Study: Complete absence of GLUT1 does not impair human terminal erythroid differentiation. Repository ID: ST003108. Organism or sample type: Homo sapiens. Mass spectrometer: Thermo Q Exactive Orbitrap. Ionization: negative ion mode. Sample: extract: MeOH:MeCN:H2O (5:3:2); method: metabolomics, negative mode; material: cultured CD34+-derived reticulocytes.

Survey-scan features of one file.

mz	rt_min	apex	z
254.9608	3.77	2.1e4	-
103.9552	3.77	2.0e4	-
264.9081	3.77	2.0e4	-
122.0233	3.77	1.6e4	-
112.9358	3.77	1.6e4	-
152.9381	3.77	1.3e4	-
294.8870	3.77	1.2e4	-
317.9221	3.78	5.5e4	-
376.2257	3.78	5.1e4	1
118.9406	3.78	4.5e4	-
374.8597	3.78	3.1e4	-
299.0987	3.78	3.0e4	-
164.8880	3.78	2.9e4	-
133.0128	3.78	2.3e4	-
346.0557	3.78	2.2e4	-
340.7960	3.78	2.2e4	-
162.8872	3.78	1.9e4	-
111.0073	3.78	1.7e4	-
97.9743	3.78	1.4e4	-
204.9032	3.78	1.1e4	-
236.8701	3.79	5.6e4	-
160.8915	3.79	5.6e4	-
352.8563	3.79	5.5e4	-
314.8940	3.79	3.5e4	-
158.8920	3.79	3.0e4	-
140.9820	3.79	2.8e4	-
263.4751	3.79	2.4e4	-
221.0664	3.79	2.3e4	-
584.3571	3.79	1.9e4	1
306.0764	3.79	1.6e4	-
763.5602	3.79	1.6e4	-
436.2000	3.79	1.4e4	-
254.9262	3.79	1.2e4	-
275.8788	3.79	1.2e4	-
100.9673	3.79	1.2e4	-
372.8628	3.79	1.1e4	-
334.7973	3.79	1.1e4	-
113.9503	3.79	1.1e4	-
306.8568	3.79	1.1e4	-
224.9272	3.79	9.0e3	-
255.1963	3.79	8.6e3	-
242.8725	3.80	6.3e4	-
239.8711	3.80	5.7e4	-
159.8927	3.80	5.6e4	-
156.8937	3.80	5.1e4	-
161.8929	3.80	3.7e4	-
164.8943	3.80	3.6e4	-
134.9145	3.80	1.6e4	-
220.9555	3.80	1.4e4	-
478.1667	3.80	1.3e4	-
312.8560	3.80	1.3e4	-
134.0234	3.80	9.1e3	-
214.8587	3.80	1.5e4	-
260.9171	3.80	1.1e4	-
230.9163	3.80	5.9e3	-
217.8533	3.81	3.4e4	-
161.0992	3.81	3.3e4	-
137.9949	3.81	2.8e4	-
95.9786	3.81	2.7e4	-
74.9603	3.81	2.6e4	-
314.3359	3.81	2.2e4	-
80.0102	3.81	1.9e4	-
132.9221	3.81	1.5e4	-
166.9826	3.81	1.4e4	-
136.8973	3.81	1.3e4	-
118.8982	3.81	1.1e4	-
554.3464	3.81	9.3e3	-
77.9680	3.81	7.3e3	-
288.9075	3.81	6.9e3	-
150.0006	3.81	6.3e3	-
191.0189	3.82	5.0e4	-
138.9092	3.82	4.0e4	-
173.9565	3.82	3.1e4	-
139.9743	3.82	1.9e4	-
406.2726	3.82	1.1e4	-
218.8517	3.82	9.3e3	-
316.8796	3.82	8.9e3	-
138.9788	3.82	7.3e3	-
87.0184	3.82	6.3e3	-
119.0002	3.82	5.9e3	-
272.8832	3.83	7.3e4	-
505.9882	3.83	6.1e4	-
426.0222	3.83	2.8e4	-
154.8832	3.83	1.8e4	-
166.9740	3.83	1.5e4	-
154.9739	3.83	1.5e4	-
274.3528	3.83	1.2e4	-
180.9510	3.83	1.1e4	-
312.9081	3.83	9.9e3	-
108.0202	3.83	8.8e3	-
184.9848	3.83	7.5e3	-
214.9389	3.83	7.4e3	-
350.8606	3.83	6.1e3	-
264.9519	3.84	4.8e4	-
236.8870	3.84	1.6e4	-
257.9246	3.84	1.2e4	-
194.9392	3.84	9.9e3	-
365.3100	3.84	6.7e3	-
106.0395	3.84	1.4e4	-
202.9384	3.84	9.1e3	-
240.0636	3.84	4.6e3	-
273.8830	3.85	1.6e4	-
216.8874	3.85	6.0e3	-
96.0075	3.85	5.7e3	-
123.0074	3.85	5.1e3	-
339.9275	3.85	4.8e3	-
140.9848	3.85	4.6e3	-
354.3190	3.86	3.6e4	-
112.0389	3.86	3.3e4	-
154.9271	3.86	2.6e4	-
274.8721	3.86	1.5e4	-
338.8939	3.86	1.3e4	-
394.3019	3.86	9.5e3	-
330.9189	3.86	9.1e3	-
236.9027	3.86	8.8e3	-
254.9131	3.86	8.2e3	-
190.0174	3.86	7.3e3	-
275.9351	3.86	6.6e3	-
356.8982	3.86	5.4e3	-
274.9062	3.86	4.8e3	-
232.9786	3.86	4.7e3	-
198.9535	3.87	5.0e4	-
258.9208	3.87	4.3e4	-
178.8834	3.87	2.5e4	-
336.8985	3.87	2.1e4	-
158.9241	3.87	1.9e4	-
234.9133	3.87	1.7e4	-
286.9338	3.87	1.2e4	-
194.9457	3.87	1.1e4	-
252.9240	3.87	9.5e3	-
259.9203	3.87	9.2e3	-
197.8942	3.87	8.9e3	-
506.9918	3.87	7.6e3	-
238.8354	3.87	7.5e3	-
278.9205	3.87	7.1e3	-
114.9789	3.87	6.9e3	-
136.9608	3.87	5.8e3	-
157.9200	3.87	4.6e3	-
353.8270	3.87	3.8e3	-
321.0807	3.88	1.2e4	-
156.9241	3.88	8.8e3	-
116.9581	3.88	8.0e3	-
175.9455	3.88	7.4e3	-
314.8649	3.88	5.5e3	-
319.0439	3.88	5.0e3	-
276.9315	3.89	2.0e4	-
256.9022	3.89	1.2e4	-
220.8866	3.89	5.0e3	-
418.9016	3.89	4.4e3	-
469.7463	3.89	4.2e3	-
296.8284	3.89	3.9e3	-
199.9461	3.90	6.2e3	-
338.8481	3.90	3.9e3	-
276.9429	3.90	3.5e3	-
340.9240	3.90	9.7e3	-
260.9099	3.90	7.5e3	-
276.8951	3.90	6.7e3	-
276.8613	3.90	5.3e3	-
296.8199	3.90	4.7e3	-
314.9278	3.90	4.3e3	-
351.2029	3.90	4.2e3	-
294.8311	3.91	2.2e4	-
118.9313	3.91	1.3e4	-
198.9172	3.91	1.2e4	-
394.8674	3.91	9.7e3	-
295.8309	3.91	9.4e3	-
181.9463	3.91	6.2e3	-
138.9862	3.91	5.5e3	-
256.8954	3.91	5.2e3	-
116.0783	3.91	5.2e3	-
272.8948	3.91	4.0e3	-
192.0222	3.91	3.3e3	-
143.0337	3.91	2.9e3	-
216.9279	3.92	1.2e4	-
232.9052	3.92	4.3e3	-
448.0038	3.92	4.3e3	-
197.9572	3.94	1.1e4	-
256.9128	3.94	4.5e3	-
158.9493	3.94	3.6e3	-
241.8697	3.94	3.5e3	-
211.0395	3.94	3.0e3	-
262.8185	3.94	2.7e3	-
110.9685	3.95	3.7e3	-
82.0395	3.95	3.5e3	-
212.8488	3.96	3.6e3	-
176.8867	3.96	3.6e3	-
175.8875	3.96	3.6e3	-
118.0396	3.96	3.0e3	-
76.9684	3.96	3.8e4	-
178.8579	3.96	4.1e3	-
256.8461	3.97	1.5e4	-
280.9572	3.97	8.6e3	-
194.8763	3.97	6.6e3	-
211.9993	3.97	5.5e3	-
549.9525	3.97	4.4e3	-
257.8463	3.97	3.9e3	-
144.0653	3.97	3.6e3	-
274.8870	3.97	3.2e3	-
362.9061	3.97	3.1e3	-
278.8841	3.97	3.0e3	-
